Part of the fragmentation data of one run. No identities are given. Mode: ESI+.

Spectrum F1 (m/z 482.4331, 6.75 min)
#mass | INTENSITY
465.3789 | 999
283.1752 | 919
466.3819 | 261
133.0855 | 203
177.1111 | 174
284.1794 | 124
399.3064 | 76
467.3840 | 76
221.1374 | 61
183.2103 | 47
195.1222 | 47
315.2914 | 45
377.3287 | 42
271.2614 | 41

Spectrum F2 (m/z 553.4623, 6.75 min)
#mass | INTENSITY
371.2260 | 999
133.0859 | 625
177.1114 | 367
221.1387 | 280
327.1973 | 199
372.2236 | 143
265.1615 | 134
315.2860 | 125
183.2103 | 121
239.1469 | 118
255.2221 | 118
353.2144 | 118
178.1149 | 115
271.2608 | 112

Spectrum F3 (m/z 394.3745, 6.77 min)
#mass | INTENSITY
195.1230 | 999
377.3266 | 512
133.0854 | 140
378.3304 | 134
177.1127 | 91
196.1268 | 82
151.0951 | 49
183.2107 | 43
197.1272 | 42

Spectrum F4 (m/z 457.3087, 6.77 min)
#mass | INTENSITY
377.3266 | 999
195.1236 | 627
378.3300 | 302
133.0854 | 189
177.1092 | 163
457.3136 | 157
379.3219 | 134
196.1267 | 110
271.2599 | 90
151.1091 | 75
277.0176 | 73
249.1872 | 70
264.1560 | 70
333.3044 | 70

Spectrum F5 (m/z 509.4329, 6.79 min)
#mass | INTENSITY
327.2019 | 999
133.0858 | 687
177.1099 | 394
328.2061 | 244
221.1374 | 228
271.2626 | 212
283.1739 | 193
315.2854 | 152
465.3745 | 119
239.1465 | 114
117.0914 | 106
183.2110 | 106
175.0978 | 98
134.0930 | 87

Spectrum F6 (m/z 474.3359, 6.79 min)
#mass | INTENSITY
377.3251 | 999
378.3277 | 340
195.1217 | 265
315.1790 | 143
394.3472 | 102
379.3346 | 92
459.3085 | 83
383.1790 | 75
456.3322 | 75
168.1064 | 73
455.3357 | 70
196.0951 | 68
217.1533 | 66
316.1878 | 66

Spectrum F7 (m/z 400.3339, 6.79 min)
#mass | INTENSITY
185.0805 | 999
259.1537 | 947
157.0131 | 563
217.0344 | 484
129.0181 | 362
213.0750 | 297
139.0018 | 222
273.0951 | 211
111.0069 | 191
361.2232 | 106
329.1523 | 92
214.0772 | 67
287.1440 | 48
203.0917 | 43

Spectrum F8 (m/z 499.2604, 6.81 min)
#mass | INTENSITY
177.0895 | 999
105.0326 | 401
377.1962 | 211
178.0953 | 136
262.1307 | 116
173.0869 | 105
445.3332 | 105
493.8921 | 105
435.3439 | 102
494.3860 | 99
146.0914 | 92
243.1514 | 88
427.3446 | 88
123.0440 | 85

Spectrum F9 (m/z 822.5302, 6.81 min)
#mass | INTENSITY
425.2144 | 999
403.2316 | 324
129.0179 | 165
819.5062 | 152
404.2347 | 147
426.2133 | 144
365.1959 | 123
329.1573 | 122
361.2187 | 96
820.5068 | 95
139.0039 | 85
185.0827 | 73
217.0376 | 57
281.1320 | 52

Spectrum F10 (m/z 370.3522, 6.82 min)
#mass | INTENSITY
106.0859 | 999
309.2802 | 355
352.3202 | 182
368.4254 | 96
107.0891 | 78
324.3215 | 72
353.3185 | 71
354.3796 | 69
310.2815 | 55
351.2809 | 53
161.1278 | 47
157.1202 | 45
179.0036 | 45
239.2395 | 45

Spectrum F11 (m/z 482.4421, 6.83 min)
#mass | INTENSITY
465.3789 | 999
283.1750 | 873
466.3822 | 280
183.2095 | 248
177.1101 | 219
315.2882 | 139
133.0855 | 134
284.1810 | 120
399.3085 | 92
221.1401 | 86
421.3447 | 82
467.3846 | 76
400.3070 | 72
377.3251 | 70

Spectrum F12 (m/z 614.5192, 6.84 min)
#mass | INTENSITY
597.4551 | 999
598.4598 | 357
415.2533 | 312
133.0863 | 196
177.1107 | 161
221.1364 | 148
416.2599 | 120
309.1917 | 105
599.4625 | 100
183.2117 | 83
265.1598 | 76
315.2907 | 73
283.2641 | 71
327.2029 | 59

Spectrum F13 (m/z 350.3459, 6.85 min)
#mass | INTENSITY
151.0964 | 999
333.2988 | 264
133.0859 | 140
127.1488 | 87
152.1020 | 87
183.2097 | 75
113.1306 | 64
141.1690 | 64
110.1047 | 58
307.2265 | 53
114.0523 | 51
120.0204 | 51
151.1252 | 51
136.0664 | 49

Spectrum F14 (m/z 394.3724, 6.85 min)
#mass | INTENSITY
195.1223 | 999
377.3259 | 916
177.1112 | 231
378.3294 | 213
133.0851 | 160
149.0317 | 86
183.2109 | 83
196.1272 | 77
197.1323 | 70
353.1720 | 69
379.3260 | 67
151.0945 | 66
377.2673 | 47
392.3141 | 44

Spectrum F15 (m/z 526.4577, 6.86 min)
#mass | INTENSITY
509.4052 | 999
327.2019 | 840
510.4083 | 396
133.0851 | 181
177.1125 | 145
328.2036 | 142
221.1393 | 79
511.4057 | 77
239.1476 | 76
271.2609 | 60
283.1753 | 48
183.2099 | 47
315.2884 | 44
178.1145 | 42

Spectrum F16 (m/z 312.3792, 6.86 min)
#mass | INTENSITY
149.0590 | 999
92.0563 | 442
91.0538 | 384
212.1783 | 365
233.1955 | 365
149.0243 | 326

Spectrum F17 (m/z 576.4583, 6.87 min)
#mass | INTENSITY
413.3737 | 999
283.2634 | 374
255.2312 | 177
414.3823 | 169
415.3712 | 157
395.3676 | 153
284.2750 | 138
249.1245 | 126
250.1423 | 126
556.4489 | 106
256.2415 | 102
135.0802 | 98
165.1220 | 98
177.1123 | 98

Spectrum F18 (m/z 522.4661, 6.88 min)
#mass | INTENSITY
509.4035 | 999
327.2005 | 659
145.1221 | 577
177.1130 | 177
133.0854 | 174
146.1262 | 104
505.4059 | 81
221.1387 | 73
217.1791 | 72
265.1613 | 71
183.2100 | 68
289.2375 | 62
239.1474 | 59
315.2906 | 59

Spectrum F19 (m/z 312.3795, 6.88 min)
#mass | INTENSITY
227.2371 | 999
149.0626 | 830
97.1017 | 553
153.1665 | 415
139.1505 | 400
111.0425 | 384
135.0109 | 369
161.0950 | 354
139.1097 | 338
199.0294 | 338
209.2203 | 338
91.0537 | 323
105.0309 | 323
125.1330 | 307

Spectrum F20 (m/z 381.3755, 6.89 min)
#mass | INTENSITY
105.0701 | 999
215.1775 | 712
159.1172 | 597
145.1003 | 540
117.0695 | 528
261.2511 | 436
137.1315 | 425
199.1416 | 413
221.2361 | 390
241.1925 | 379
255.2104 | 379
147.1176 | 344
109.1004 | 333
171.1022 | 321

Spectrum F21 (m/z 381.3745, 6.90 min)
#mass | INTENSITY
145.1023 | 999
159.1170 | 677
261.2607 | 477
121.0981 | 466
177.1637 | 399
135.1163 | 389
213.1641 | 377
275.2741 | 377
297.2607 | 377
241.1981 | 366
379.2277 | 366
173.1315 | 333
105.0704 | 322
313.2882 | 300

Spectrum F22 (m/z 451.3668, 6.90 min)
#mass | INTENSITY
415.3209 | 999
397.3106 | 410
433.3314 | 334
416.3258 | 273
373.3087 | 183
105.0715 | 155
398.3086 | 137
417.3336 | 122
419.3158 | 122
435.3363 | 122
147.1184 | 119
436.3401 | 115
413.3027 | 101
140.1222 | 97

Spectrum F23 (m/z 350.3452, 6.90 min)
#mass | INTENSITY
151.0969 | 999
333.2972 | 159
133.0862 | 133
152.1002 | 92
183.2116 | 48
98.9764 | 44
99.1188 | 42
141.0698 | 42
131.0941 | 41
173.1498 | 41
331.1773 | 41

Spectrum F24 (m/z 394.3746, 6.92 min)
#mass | INTENSITY
195.1236 | 999
377.3260 | 672
378.3281 | 237
133.0856 | 205
177.1126 | 172
196.1260 | 111
271.2643 | 49
151.0954 | 46

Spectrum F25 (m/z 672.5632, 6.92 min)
#mass | INTENSITY
173.1530 | 999
255.2337 | 722
655.4995 | 646
231.1974 | 584
311.2471 | 553
656.4963 | 461
634.8812 | 446
283.2599 | 430
295.1747 | 430
133.0843 | 415
143.0913 | 415
550.5905 | 400
669.4687 | 400
289.2432 | 384

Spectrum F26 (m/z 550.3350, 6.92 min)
#mass | INTENSITY
268.0479 | 999
188.0928 | 742
286.0582 | 410
269.0516 | 233
270.0465 | 210
142.0883 | 163
170.0806 | 137
459.1342 | 133
107.0606 | 113
548.3209 | 110
547.3604 | 97
159.0400 | 87
199.1500 | 87
169.0720 | 83

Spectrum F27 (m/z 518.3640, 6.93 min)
#mass | INTENSITY
421.3525 | 999
422.3575 | 220
438.3767 | 208
177.0915 | 158
439.3825 | 100
239.1502 | 56
133.0857 | 51

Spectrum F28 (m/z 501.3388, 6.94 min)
#mass | INTENSITY
421.3506 | 999
422.3581 | 298
239.1478 | 275
133.0859 | 129
423.3573 | 106
240.1512 | 92
416.1797 | 69
177.1132 | 65
315.2897 | 64
117.0916 | 50
186.1355 | 48
488.6870 | 48
245.1334 | 46
256.2383 | 46

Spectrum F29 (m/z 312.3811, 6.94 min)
#mass | INTENSITY
149.0604 | 999
149.0233 | 733
296.2926 | 553
295.2737 | 255
161.0950 | 244
103.8674 | 234
310.2306 | 223
135.0456 | 213
257.2354 | 202

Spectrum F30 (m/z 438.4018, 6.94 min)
#mass | INTENSITY
239.1492 | 999
421.3504 | 797
133.0856 | 220
422.3566 | 172
240.1533 | 135
177.1125 | 85
183.2103 | 70
402.2948 | 46
315.2929 | 42

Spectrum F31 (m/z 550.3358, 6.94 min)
#mass | INTENSITY
268.0482 | 999
188.0903 | 450
286.0594 | 256
120.0798 | 128
204.0236 | 119
269.0542 | 113
142.0858 | 96
170.0825 | 96
365.2288 | 93
283.2803 | 87
200.1669 | 73
301.1963 | 73
184.9953 | 70
106.0828 | 67

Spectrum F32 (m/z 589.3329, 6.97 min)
#mass | INTENSITY
142.9386 | 999
469.3502 | 841
485.3452 | 694
509.3532 | 684
239.0889 | 641
510.4253 | 473
195.0590 | 463
470.3480 | 452
486.3484 | 442
551.3589 | 410
569.3732 | 379
243.1194 | 336
301.1549 | 326
309.2786 | 326

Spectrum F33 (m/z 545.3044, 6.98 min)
#mass | INTENSITY
465.3751 | 999
466.3825 | 261
441.3194 | 242
131.0736 | 235
289.2173 | 222
283.1733 | 202
377.2697 | 202
353.1780 | 196
245.1464 | 163
468.3950 | 163
177.1032 | 157
498.5016 | 150
195.1220 | 144
271.2736 | 144

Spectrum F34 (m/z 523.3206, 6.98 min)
#mass | INTENSITY
443.3332 | 999
509.4056 | 812
444.3387 | 311
327.2022 | 306
133.0861 | 170
521.2115 | 128
177.1113 | 100
445.3437 | 99
510.4081 | 93
315.2911 | 80
265.1660 | 61
183.2149 | 54
161.1168 | 53
255.2329 | 52

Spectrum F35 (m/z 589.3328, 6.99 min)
#mass | INTENSITY
469.3496 | 999
142.9389 | 869
485.3440 | 648
333.2347 | 620
510.4431 | 586
546.3492 | 434
239.0858 | 406
265.1019 | 386
195.0609 | 379
470.3586 | 365
509.3412 | 345
569.3790 | 345
421.2928 | 310
221.0775 | 269

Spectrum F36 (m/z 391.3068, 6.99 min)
#mass | INTENSITY
257.2264 | 999
258.2273 | 175
195.1227 | 116
123.1153 | 73
133.1012 | 63
161.1342 | 51
109.1012 | 49
149.0228 | 42

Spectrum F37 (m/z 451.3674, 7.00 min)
#mass | INTENSITY
415.3186 | 999
433.3317 | 466
397.3095 | 371
434.3316 | 246
413.2684 | 223
416.3210 | 217
107.0858 | 191
105.0720 | 167
398.3183 | 156
374.3186 | 122
435.3321 | 119
255.2346 | 117
273.2592 | 114
315.2683 | 111

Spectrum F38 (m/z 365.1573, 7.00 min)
#mass | INTENSITY
327.2526 | 999
303.1490 | 710
251.0475 | 644
149.0258 | 599
175.0280 | 555
346.3182 | 555
281.1262 | 533
202.0334 | 488
208.1777 | 488
137.0329 | 466
326.1422 | 466
98.9823 | 444
134.9902 | 444
213.2454 | 444

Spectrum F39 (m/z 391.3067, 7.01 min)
#mass | INTENSITY
257.2264 | 999
258.2292 | 209
195.1230 | 191
133.1004 | 66
147.1152 | 49
377.3256 | 41

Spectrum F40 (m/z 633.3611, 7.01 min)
#mass | INTENSITY
513.3741 | 999
630.2399 | 602
195.0580 | 521
514.3781 | 397
631.4299 | 389
151.0372 | 330
553.3715 | 286
142.9390 | 279
220.1372 | 279
237.0783 | 272
239.0886 | 257
285.2764 | 228
373.2924 | 228
545.2708 | 228

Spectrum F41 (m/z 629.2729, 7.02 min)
#mass | INTENSITY
626.9124 | 999
513.3760 | 801
429.3644 | 792
547.3652 | 534
622.9368 | 482
627.3113 | 474
529.3682 | 370
261.1077 | 362
133.0849 | 327
469.3524 | 327
275.1841 | 276
233.0679 | 267
309.2699 | 267
371.2401 | 258

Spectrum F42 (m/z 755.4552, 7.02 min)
#mass | INTENSITY
365.1354 | 999
413.2648 | 334
366.1395 | 278
311.2889 | 126
133.0838 | 122
309.2812 | 116
414.2685 | 112
365.2617 | 109
367.1945 | 106
339.1993 | 99
367.1464 | 99
283.2677 | 93
397.2397 | 93
243.1530 | 89

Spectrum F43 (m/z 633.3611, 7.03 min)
#mass | INTENSITY
513.3754 | 999
631.4485 | 664
622.9329 | 512
133.0852 | 416
514.3782 | 412
177.1113 | 400
142.9372 | 344
553.4332 | 332
625.4133 | 316
239.0886 | 312
553.3690 | 312
469.3475 | 292
265.1015 | 288
623.9456 | 268

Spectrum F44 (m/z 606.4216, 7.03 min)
#mass | INTENSITY
526.4293 | 999
509.4070 | 561
527.4340 | 397
531.3876 | 267
510.4083 | 191
163.0761 | 111
221.1209 | 97
601.4216 | 72
511.4048 | 70
105.0321 | 68
239.1501 | 68
271.2526 | 68
600.9229 | 58
514.7043 | 53

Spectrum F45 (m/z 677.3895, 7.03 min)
#mass | INTENSITY
557.4016 | 999
558.4029 | 263
365.1324 | 202
597.4500 | 199
577.4222 | 149
575.4123 | 143
142.9399 | 137
151.0314 | 117
553.3740 | 117
597.3937 | 114
667.4146 | 105
195.0588 | 102
239.0889 | 96
287.1467 | 88

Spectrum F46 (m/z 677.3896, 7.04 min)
#mass | INTENSITY
557.4024 | 999
597.4558 | 540
239.0859 | 393
558.4028 | 345
559.4089 | 174
365.1327 | 172
576.4149 | 157
598.4558 | 147
283.1117 | 136
381.3010 | 120
237.0702 | 116
575.4100 | 110
578.4195 | 110
195.0568 | 101

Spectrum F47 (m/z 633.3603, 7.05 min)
#mass | INTENSITY
553.4289 | 999
513.3744 | 627
631.4368 | 435
622.9321 | 429
265.0983 | 365
177.1088 | 320
188.0963 | 307
133.0858 | 294
265.1668 | 294
554.4247 | 288
309.1320 | 243
623.4789 | 224
221.1369 | 218
625.4194 | 218

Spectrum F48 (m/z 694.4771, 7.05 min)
#mass | INTENSITY
614.4818 | 999
615.4866 | 443
619.4399 | 145
355.2829 | 120
598.4882 | 112
616.4872 | 94
597.4541 | 81
227.1275 | 60
309.2780 | 53
688.4247 | 53
227.2037 | 44
309.2089 | 44
311.2925 | 44
123.1155 | 41

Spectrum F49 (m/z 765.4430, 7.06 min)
#mass | INTENSITY
645.4540 | 999
646.4595 | 498
664.4671 | 494
666.4725 | 394
665.4725 | 379
663.4703 | 283
647.4619 | 279
239.0865 | 172
151.0275 | 165
662.4395 | 145
685.5148 | 145
686.5216 | 145
529.3607 | 115
259.1797 | 111

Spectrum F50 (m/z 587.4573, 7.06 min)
#mass | INTENSITY
579.4147 | 999
536.3864 | 888
578.9099 | 808
133.0849 | 777
538.8654 | 777
536.8959 | 737
579.9099 | 737
509.4056 | 666
539.3629 | 596
177.1130 | 535
124.0821 | 475
581.3837 | 434
480.7995 | 404
463.2455 | 384

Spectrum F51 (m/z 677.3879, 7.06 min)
#mass | INTENSITY
557.4003 | 999
558.4061 | 453
597.4571 | 348
365.1360 | 313
675.4682 | 238
142.9380 | 216
239.0871 | 211
337.1044 | 158
597.4002 | 150
509.3393 | 141
578.4189 | 136
575.4226 | 132
513.3739 | 128
529.3923 | 128

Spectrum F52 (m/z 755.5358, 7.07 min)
#mass | INTENSITY
658.5103 | 999
663.4651 | 969
659.5110 | 392
660.5161 | 121
664.4648 | 96
661.5142 | 76
641.4946 | 54
189.0408 | 46
752.4479 | 46

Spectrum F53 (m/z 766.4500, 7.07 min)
#mass | INTENSITY
645.4543 | 999
646.4588 | 373
685.5115 | 185
664.4654 | 166
283.1180 | 130
133.0819 | 123
686.5085 | 123
327.1445 | 120
665.4611 | 120
763.5108 | 114
641.4391 | 111
647.4664 | 108
663.4703 | 105
271.1228 | 102

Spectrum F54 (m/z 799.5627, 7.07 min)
#mass | INTENSITY
702.5357 | 999
707.4910 | 995
703.5385 | 536
708.4993 | 177
704.5407 | 123
427.2137 | 93
685.5131 | 72
705.5525 | 64
117.0936 | 50
239.1532 | 48
282.2772 | 48
443.8754 | 48
133.0819 | 46
612.9212 | 46

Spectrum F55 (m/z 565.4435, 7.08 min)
#mass | INTENSITY
557.3973 | 999
556.9009 | 963
559.3745 | 528
133.0857 | 497
514.3812 | 492
516.8535 | 403
514.8812 | 308
557.9061 | 303
177.1105 | 293
458.7802 | 293
517.3485 | 256
563.3922 | 246
221.1368 | 225
558.9042 | 209

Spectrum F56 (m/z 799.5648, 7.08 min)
#mass | INTENSITY
702.5384 | 999
707.4926 | 651
703.5424 | 280
704.5398 | 90
796.5380 | 69
685.5089 | 66
708.4894 | 64
405.2276 | 49
336.7541 | 46
352.8639 | 46
705.1109 | 46
782.4982 | 46

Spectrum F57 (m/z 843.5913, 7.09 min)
#mass | INTENSITY
746.5618 | 999
751.5139 | 480
747.5683 | 351
748.5721 | 135
752.5209 | 95
295.6836 | 70
251.0643 | 63
321.1702 | 63
687.6769 | 63
142.1035 | 60
601.2479 | 60
747.0047 | 60
215.1336 | 58
309.2787 | 58

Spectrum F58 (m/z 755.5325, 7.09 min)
#mass | INTENSITY
658.5094 | 999
663.4643 | 699
659.5140 | 270
587.4247 | 86
227.1328 | 79
405.2326 | 79
488.2604 | 79
212.1694 | 76
264.2432 | 76
356.6985 | 76
458.2906 | 76
471.2603 | 73
498.1772 | 73
504.3867 | 73

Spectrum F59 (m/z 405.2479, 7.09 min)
#mass | INTENSITY
325.2717 | 999
326.2754 | 374
327.2703 | 199
365.3187 | 103
298.2669 | 100
184.8924 | 92
195.1135 | 92
113.1326 | 88
347.1989 | 88
105.0683 | 84
181.1030 | 80
259.1456 | 80
270.2363 | 80
270.8184 | 80

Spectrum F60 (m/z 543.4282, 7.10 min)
#mass | INTENSITY
534.8821 | 999
535.3834 | 564
535.8866 | 244
133.0856 | 222
537.8611 | 218
537.3594 | 166
177.1109 | 157
495.3405 | 150
492.3692 | 111
124.0799 | 83
111.1158 | 78
131.0690 | 72
494.8394 | 68
493.8367 | 65

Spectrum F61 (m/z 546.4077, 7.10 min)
#mass | INTENSITY
543.3975 | 999
543.9005 | 658
534.8840 | 363
544.4019 | 278
535.3870 | 264
133.0845 | 180
537.8643 | 163
535.8863 | 149
537.3666 | 137
543.3543 | 120
177.1118 | 117
544.8997 | 86
144.0799 | 77
350.2769 | 75

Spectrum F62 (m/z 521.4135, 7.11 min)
#mass | INTENSITY
512.8707 | 999
513.3741 | 679
515.8527 | 248
515.3474 | 221
513.8743 | 205
133.0849 | 168
177.1118 | 110
329.3043 | 108
419.2212 | 101
124.0792 | 99
144.0751 | 87
475.3156 | 81
333.1890 | 79
470.8546 | 79

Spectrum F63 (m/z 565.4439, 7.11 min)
#mass | INTENSITY
311.2888 | 999
516.8591 | 651
563.8385 | 651
195.1025 | 627
546.3929 | 627
503.8022 | 581
519.0616 | 581
353.2114 | 558
485.3917 | 558
514.8668 | 558
560.9200 | 558
175.0674 | 534
309.2019 | 534
312.2860 | 534

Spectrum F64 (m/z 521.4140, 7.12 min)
#mass | INTENSITY
512.8707 | 999
513.3726 | 859
513.8731 | 298
515.3499 | 283
133.0851 | 173
177.1127 | 152
457.1806 | 151
102.0678 | 149
515.8483 | 142
406.2513 | 83
417.2350 | 83
514.3747 | 78
177.0897 | 75
414.7615 | 71

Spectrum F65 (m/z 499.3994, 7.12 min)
#mass | INTENSITY
490.8575 | 999
491.3616 | 575
493.3336 | 232
493.8353 | 152
421.1928 | 145
491.8591 | 134
392.7564 | 133
492.3614 | 80
188.1044 | 71
177.1115 | 69
133.0861 | 66
450.8222 | 65
384.7414 | 62
117.0930 | 60

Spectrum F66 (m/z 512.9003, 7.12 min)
#mass | INTENSITY
505.8552 | 999
177.0903 | 545
509.8401 | 525
504.3536 | 464
395.2240 | 454
371.7997 | 414
427.2115 | 404
414.7683 | 383
341.3058 | 353
501.3262 | 353
506.3503 | 353
285.2815 | 343
387.2779 | 323
506.4117 | 303

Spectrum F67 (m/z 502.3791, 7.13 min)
#mass | INTENSITY
499.3704 | 999
499.8728 | 793
491.3594 | 682
493.8395 | 589
493.3352 | 558
490.8573 | 532
491.8639 | 262
499.3235 | 253
500.3741 | 235
133.0864 | 197
494.3363 | 146
329.2998 | 142
177.1131 | 137
395.2241 | 131

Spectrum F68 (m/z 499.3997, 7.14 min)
#mass | INTENSITY
490.8594 | 999
491.3577 | 433
493.3367 | 265
491.8620 | 187
493.8397 | 173
392.7504 | 116
133.0869 | 78
494.3412 | 68
102.0673 | 60
177.1124 | 50
295.6920 | 46

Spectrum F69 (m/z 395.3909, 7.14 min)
#mass | INTENSITY
145.1012 | 999
133.1015 | 884
159.1163 | 884
241.1942 | 605
117.0699 | 575
147.1153 | 420
173.1322 | 402
187.1492 | 380
213.1635 | 362
157.1013 | 336
161.1304 | 336
201.1640 | 336
105.0703 | 323
119.0842 | 323

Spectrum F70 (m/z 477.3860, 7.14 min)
#mass | INTENSITY
468.8448 | 999
469.3446 | 630
471.3227 | 503
469.8445 | 154
471.8244 | 143
373.2101 | 133
133.0846 | 130
221.1381 | 101
472.3252 | 100
470.3515 | 90
370.7334 | 82
254.1415 | 78
199.1210 | 66
285.2739 | 63

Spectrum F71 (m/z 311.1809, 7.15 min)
#mass | INTENSITY
161.0956 | 999
135.0442 | 986
177.0530 | 225
103.0541 | 215
105.0683 | 192
117.0689 | 192
146.0715 | 182
162.0981 | 179
118.0751 | 175
203.1073 | 175
149.0252 | 159
136.0445 | 146
107.0482 | 106
255.1008 | 106

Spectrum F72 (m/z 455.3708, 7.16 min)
#mass | INTENSITY
446.8317 | 999
447.3315 | 641
449.3121 | 635
449.8091 | 343
447.8325 | 307
340.2079 | 157
438.8138 | 144
133.0867 | 114
102.0658 | 108
377.2173 | 108
243.1564 | 106
221.1414 | 97
177.1123 | 93
352.1960 | 93

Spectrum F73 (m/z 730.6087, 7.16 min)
#mass | INTENSITY
173.1546 | 999
231.1938 | 440
713.5371 | 343
115.1109 | 321
233.1729 | 291
289.2398 | 283
697.4719 | 268
227.1241 | 261
249.2061 | 261
507.3680 | 246
677.4789 | 246
467.3764 | 239
415.2316 | 209
377.1685 | 201

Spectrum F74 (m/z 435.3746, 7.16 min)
#mass | INTENSITY
417.3360 | 999
399.3257 | 689
418.3398 | 383
305.2491 | 376
381.3148 | 353
135.1195 | 286
357.3167 | 263
397.3078 | 260
400.3300 | 223
371.3347 | 220
133.0886 | 203
177.1094 | 173
105.0685 | 146
155.0968 | 146

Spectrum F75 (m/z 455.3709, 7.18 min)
#mass | INTENSITY
446.8316 | 999
449.3122 | 479
447.3326 | 389
449.8093 | 296
447.8334 | 150
348.7218 | 131
351.1985 | 117
349.2217 | 95
417.3331 | 92
418.3390 | 92
133.0832 | 91
439.3202 | 70
340.7072 | 62
450.3171 | 62

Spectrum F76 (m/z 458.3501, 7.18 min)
#mass | INTENSITY
449.3103 | 999
447.3320 | 508
455.3492 | 409
449.8114 | 367
446.8329 | 301
450.3138 | 219
456.3506 | 207
447.8365 | 190
455.8470 | 177
340.7171 | 152
351.1988 | 141
340.2066 | 133
448.3367 | 112
348.7247 | 105

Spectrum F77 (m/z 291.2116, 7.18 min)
#mass | INTENSITY
161.0596 | 999
179.0697 | 518
118.0401 | 258
162.0627 | 215
133.0653 | 209
180.0731 | 106
178.0678 | 97
103.0540 | 89
163.0692 | 59
134.0700 | 55
94.0412 | 51
149.0233 | 51
217.9746 | 49
90.0479 | 46

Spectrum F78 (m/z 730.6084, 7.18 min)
#mass | INTENSITY
173.1533 | 999
409.0058 | 557
713.5325 | 524
311.2931 | 441
337.1053 | 416
174.1610 | 375
231.1949 | 341
227.1261 | 333
507.3676 | 325
115.1128 | 316
677.4593 | 308
712.5483 | 283
711.5509 | 266
254.1429 | 250

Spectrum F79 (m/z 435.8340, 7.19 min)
#mass | INTENSITY
427.2961 | 999
417.3359 | 808
427.7974 | 527
424.8208 | 478
425.3203 | 387
399.3240 | 288
418.3367 | 262
329.1893 | 191
400.3272 | 155
381.3150 | 150
433.3337 | 146
133.0863 | 133
318.1959 | 128
428.3007 | 128

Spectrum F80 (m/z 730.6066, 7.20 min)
#mass | INTENSITY
115.1112 | 999
173.1528 | 976
231.1971 | 724
397.1953 | 528
711.5437 | 425
311.2939 | 413
175.1306 | 402
295.2592 | 379
291.2177 | 345
321.7373 | 345
713.5369 | 345
564.4338 | 322
567.9346 | 322
710.5515 | 322

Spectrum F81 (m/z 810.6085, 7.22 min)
#mass | INTENSITY
471.2350 | 999
806.6083 | 950
807.6052 | 531
807.5170 | 439
472.2369 | 347
483.2111 | 290
799.4965 | 283
789.5889 | 269
296.2893 | 255
484.3588 | 255
800.5087 | 255
809.0128 | 248
381.2048 | 241
495.3063 | 241

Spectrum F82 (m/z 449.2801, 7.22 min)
#mass | INTENSITY
369.2969 | 999
370.3017 | 242
310.3126 | 58
415.3175 | 58
407.3337 | 48

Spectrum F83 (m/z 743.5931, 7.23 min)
#mass | INTENSITY
221.1383 | 999
133.0865 | 854
265.1645 | 564
283.2602 | 554
177.1131 | 424
329.3057 | 398
741.0187 | 388
205.1444 | 378
285.2784 | 341
397.2404 | 321
740.4979 | 305
161.1186 | 295
309.1890 | 254
547.3321 | 254

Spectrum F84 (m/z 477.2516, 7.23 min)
#mass | INTENSITY
279.0646 | 999
161.0633 | 743
175.1411 | 718
279.1544 | 692
207.0662 | 666
133.1049 | 615
347.2363 | 615
374.3151 | 589
145.1055 | 563
159.1052 | 538
178.0606 | 538
211.1313 | 538
259.2482 | 538
105.0725 | 512

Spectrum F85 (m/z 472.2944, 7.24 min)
#mass | INTENSITY
199.1679 | 999
257.0789 | 608
91.0544 | 558
367.1914 | 514
195.1215 | 463
111.1173 | 391
186.0766 | 377
149.0219 | 268
239.0683 | 261
416.3159 | 253
285.2450 | 246
376.7616 | 224
391.3455 | 195
227.1282 | 188

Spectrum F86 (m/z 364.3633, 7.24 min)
#mass | INTENSITY
151.0980 | 999
347.3166 | 850
327.2346 | 574
177.1147 | 531
362.3126 | 510
323.2595 | 468
98.0005 | 446
164.0787 | 446
107.0668 | 425
243.0988 | 425
149.0209 | 404
163.0820 | 404
213.1844 | 404
348.3115 | 404

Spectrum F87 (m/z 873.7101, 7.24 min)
#mass | INTENSITY
310.3104 | 999
369.2980 | 608
856.6385 | 529
364.3409 | 415
857.6429 | 319
449.2549 | 309
411.3640 | 220
871.5729 | 199
347.3164 | 196
227.1997 | 185
311.2983 | 158
427.2667 | 155
370.2942 | 137
450.2502 | 134

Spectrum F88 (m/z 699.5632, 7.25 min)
#mass | INTENSITY
133.0867 | 999
221.1383 | 864
285.2788 | 559
283.2648 | 494
329.3049 | 480
177.1108 | 420
197.2257 | 365
353.2165 | 320
503.3025 | 295
265.1669 | 255
655.5033 | 240
611.4551 | 230
397.2387 | 220
286.2793 | 210

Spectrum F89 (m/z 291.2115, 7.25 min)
#mass | INTENSITY
161.0593 | 999
179.0701 | 349
133.0647 | 306
162.0613 | 170
118.0427 | 139
103.0561 | 116
180.0748 | 94
134.0663 | 86
89.0446 | 76
273.1927 | 61
91.0538 | 53
259.1523 | 51

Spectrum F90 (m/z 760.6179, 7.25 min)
#mass | INTENSITY
743.5502 | 999
133.0866 | 535
265.1642 | 419
744.5563 | 401
309.2756 | 375
311.2960 | 321
177.1123 | 312
753.5065 | 294
558.7238 | 285
515.7609 | 277
524.7122 | 277
221.1404 | 259
291.1953 | 259
465.8943 | 259

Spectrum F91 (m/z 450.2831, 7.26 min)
#mass | INTENSITY
369.2973 | 999
370.3006 | 203
239.1471 | 86
415.3187 | 60
433.3316 | 40

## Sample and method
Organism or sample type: Homo sapiens
Acquired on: maXis
Material: skin swab
Project: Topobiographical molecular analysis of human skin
